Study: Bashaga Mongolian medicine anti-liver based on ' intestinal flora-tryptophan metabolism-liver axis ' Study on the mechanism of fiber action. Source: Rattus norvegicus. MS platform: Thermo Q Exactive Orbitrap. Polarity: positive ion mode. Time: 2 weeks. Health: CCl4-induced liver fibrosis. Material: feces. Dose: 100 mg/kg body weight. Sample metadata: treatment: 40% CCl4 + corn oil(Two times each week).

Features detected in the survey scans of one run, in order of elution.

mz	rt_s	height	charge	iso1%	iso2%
353.1769	515	3.7e5	-	-	-
272.2581	515	3.6e5	-	-	-
225.1848	515	2.8e5	-	-	-
167.1430	515	2.6e5	-	-	-
394.2032	515	2.5e5	-	-	-
185.1537	515	2.3e5	-	-	-
211.1692	515	2.2e5	-	-	-
221.2262	515	2.2e5	-	-	-
169.1223	515	2.1e5	-	-	-
151.1118	515	1.9e5	-	-	-
130.1637	515	1.9e5	-	-	-
199.1692	515	1.7e5	-	-	-
423.3619	517	1.1e6	1	43	-
469.3301	517	5.9e5	1	40	-
112.5200	517	4.5e5	-	-	-
586.4154	517	3.9e5	-	-	-
717.3953	517	3.6e5	1	57	-
453.3568	517	2.7e5	-	-	-
461.3623	517	1.8e5	-	-	-
391.3203	519	1.1e6	1	25	-
542.3894	519	5.8e5	1	34	-
601.3325	519	3.9e5	-	-	-
431.3131	519	3.2e5	-	-	-
368.3391	519	2.9e5	-	-	-
481.2924	519	2.9e5	1	42	-
485.3254	519	2.7e5	-	-	-
687.3919	519	2.5e5	-	-	-
163.0754	519	2.1e5	-	-	-
484.3419	522	1.3e6	-	-	-
501.3550	522	5.3e5	1	38	-
375.2892	522	4.6e5	-	-	-
203.1064	522	4.5e5	-	-	-
682.4368	522	2.8e5	-	-	-
403.2839	522	2.6e5	-	-	-
265.2524	522	1.8e5	-	-	-
623.3146	522	1.8e5	-	-	-
456.4039	522	1.7e5	-	-	-
385.3099	522	1.7e5	-	-	-
225.0908	524	4.7e5	-	-	-
339.2891	524	3.9e5	-	-	-
247.2418	524	3.5e5	-	-	-
405.2998	524	3.2e5	-	-	-
505.3506	524	2.1e5	-	-	-
391.3354	526	1.3e6	1	31	-
371.2942	526	1.0e6	-	-	-
498.3631	526	8.1e5	-	-	-
312.6869	526	6.8e5	-	-	-
245.1899	526	6.0e5	-	-	-
349.1544	526	5.2e5	-	-	-
313.2522	526	4.8e5	-	-	-
217.1952	526	4.6e5	-	-	-
649.4646	526	4.2e5	-	-	-
209.0959	526	3.6e5	-	-	-
331.2627	526	3.6e5	-	-	-
259.2054	526	3.4e5	-	-	-
215.1792	526	3.3e5	-	-	-
263.2004	526	2.6e5	-	-	-
605.3106	526	1.6e5	-	-	-
255.2317	526	1.6e5	-	-	-
200.2279	528	5.8e5	-	-	-
481.3283	528	3.7e5	-	-	-
517.3871	528	3.6e5	-	-	-
146.0600	528	3.3e5	-	-	-
192.0653	528	2.1e5	-	-	-
500.3789	528	2.1e5	-	-	-
497.3233	528	2.1e5	-	-	-
747.4419	528	1.6e5	-	-	-
454.3372	530	9.2e5	-	-	-
421.3461	530	6.7e5	1	38	-
209.1899	530	5.9e5	-	-	-
774.4829	530	2.9e5	-	-	-
508.3760	530	2.6e5	-	-	-
349.2348	530	2.1e5	-	-	-
316.1829	530	1.6e5	-	-	-
401.3049	533	1.2e6	-	-	-
409.3309	535	2.2e6	1	30	-
423.3255	535	1.5e6	1	36	-
485.3082	535	1.4e6	1	24	-
177.1638	535	1.1e6	-	-	-
351.2892	535	1.1e6	-	-	-
410.3113	535	1.1e6	1	23	-
361.2735	535	1.0e6	-	-	-
391.3203	535	5.7e5	-	-	-
399.2715	535	5.0e5	-	-	-
247.1693	535	3.2e5	-	-	-
112.5181	535	2.4e5	-	-	-
398.2420	537	7.8e5	-	-	-
359.2578	537	6.7e5	-	-	-
386.3495	537	3.7e5	-	-	-
330.2999	537	3.4e5	-	-	-
285.2784	537	3.0e5	-	-	-
151.0754	537	2.5e5	-	-	-
375.2520	537	1.7e5	-	-	-
331.2840	539	1.5e6	1	23	-
281.2473	539	9.9e5	1	21	-
452.3130	539	7.9e5	-	-	-
363.2892	539	7.2e5	-	-	-
455.3521	539	7.1e5	1	29	-
510.3635	539	7.1e5	-	-	-
401.2683	539	6.0e5	-	-	-
422.2423	539	5.0e5	-	-	-
400.2607	539	4.5e5	-	-	-
433.3314	539	4.3e5	-	-	-
524.3609	539	4.1e5	-	-	-
239.2367	539	3.8e5	-	-	-
437.3409	539	3.2e5	1	37	-
499.3393	539	3.0e5	-	-	-
191.1065	539	3.0e5	-	-	-
437.2296	539	2.8e5	-	-	-
345.2795	539	2.5e5	-	-	-
377.2634	539	2.4e5	-	-	-
205.1224	539	1.6e5	-	-	-
296.2581	541	1.6e6	-	-	-
434.2933	541	1.2e6	-	-	-
366.2847	541	7.0e5	-	-	-
490.4252	541	5.2e5	-	-	-
502.3464	541	5.1e5	-	-	-
395.2403	541	4.9e5	-	-	-
305.2471	541	4.1e5	-	-	-
323.2576	541	3.6e5	-	-	-
775.4370	541	3.3e5	-	-	-
251.1640	541	1.9e5	-	-	-
445.3675	544	1.0e6	1	34	-
480.3346	544	4.9e5	2	61	-
112.5199	544	3.5e5	-	-	-
391.3353	544	2.3e5	-	-	-
383.3669	544	1.9e5	-	-	-
190.0498	546	2.1e6	-	-	-
121.0286	546	1.1e6	-	-	-
301.1407	546	8.6e5	-	-	-
212.1432	546	7.5e5	-	-	-
110.5221	546	2.8e5	-	-	-
486.3676	546	2.2e5	-	-	-
297.2422	548	2.0e6	1	23	-
303.1804	548	1.5e6	-	-	-
432.3139	548	1.4e6	1	26	-
285.1698	548	9.1e5	-	-	-
344.2792	548	8.8e5	-	-	-
854.5819	548	3.8e5	-	-	-
255.2317	548	3.7e5	-	-	-
458.3209	548	3.6e5	-	-	-
130.1540	548	2.6e5	-	-	-
117.9598	548	2.2e5	-	-	-
813.0277	548	1.7e5	-	-	-
487.3755	550	2.0e6	1	31	-
195.1744	550	1.7e6	-	-	-
213.1848	550	1.7e6	-	-	-
411.3621	550	1.5e6	1	32	-
199.1693	550	1.5e6	-	-	-
485.3085	550	1.5e6	-	-	-
181.1586	550	1.4e6	-	-	-
227.2004	550	1.3e6	-	-	-
185.1536	550	1.3e6	-	-	-
167.1430	550	1.2e6	-	-	-
171.1379	550	1.1e6	-	-	-
153.1274	550	1.0e6	-	-	-
396.2189	550	9.5e5	-	-	-
205.1950	550	9.3e5	-	-	-
157.1224	550	9.1e5	-	-	-
139.1118	550	9.0e5	-	-	-
301.2734	550	9.0e5	-	-	-
143.1067	550	7.0e5	-	-	-
109.1015	550	6.2e5	-	-	-
319.2244	550	5.4e5	-	-	-
495.3079	550	5.4e5	1	29	-
286.2738	550	4.4e5	-	-	-
267.2680	550	4.3e5	-	-	-
513.3187	550	4.1e5	-	-	-
341.3047	550	4.0e5	-	-	-
477.2976	550	2.7e5	-	-	-
469.2927	550	2.1e5	-	-	-
177.1273	550	1.9e5	-	-	-
145.9805	550	1.7e5	-	-	-
182.0178	550	1.7e5	-	-	-
511.3397	550	1.6e5	-	-	-
323.2730	552	1.8e6	-	-	-
523.3238	552	1.3e6	-	-	-
515.2777	552	9.9e5	-	-	-
249.1847	552	9.4e5	-	-	-
464.3453	552	8.7e5	-	-	-
149.0961	552	8.4e5	-	-	-
195.1381	552	7.5e5	-	-	-
228.2322	552	6.3e5	-	-	-
205.1587	552	5.7e5	-	-	-
245.2259	552	5.5e5	-	-	-
513.3548	552	5.2e5	-	-	-
692.4568	552	5.2e5	-	-	-
223.1692	552	5.0e5	-	-	-
503.3341	552	4.8e5	-	-	-
647.4487	552	4.6e5	-	-	-
810.5564	552	4.3e5	-	-	-
237.1847	552	3.7e5	-	-	-
285.2421	552	3.3e5	-	-	-
535.3008	552	3.0e5	-	-	-
303.2314	552	2.9e5	-	-	-
231.2108	552	2.9e5	-	-	-
181.1223	552	2.8e5	-	-	-
736.4820	552	2.8e5	-	-	-
688.4830	552	2.7e5	-	-	-
174.9567	552	2.6e5	-	-	-
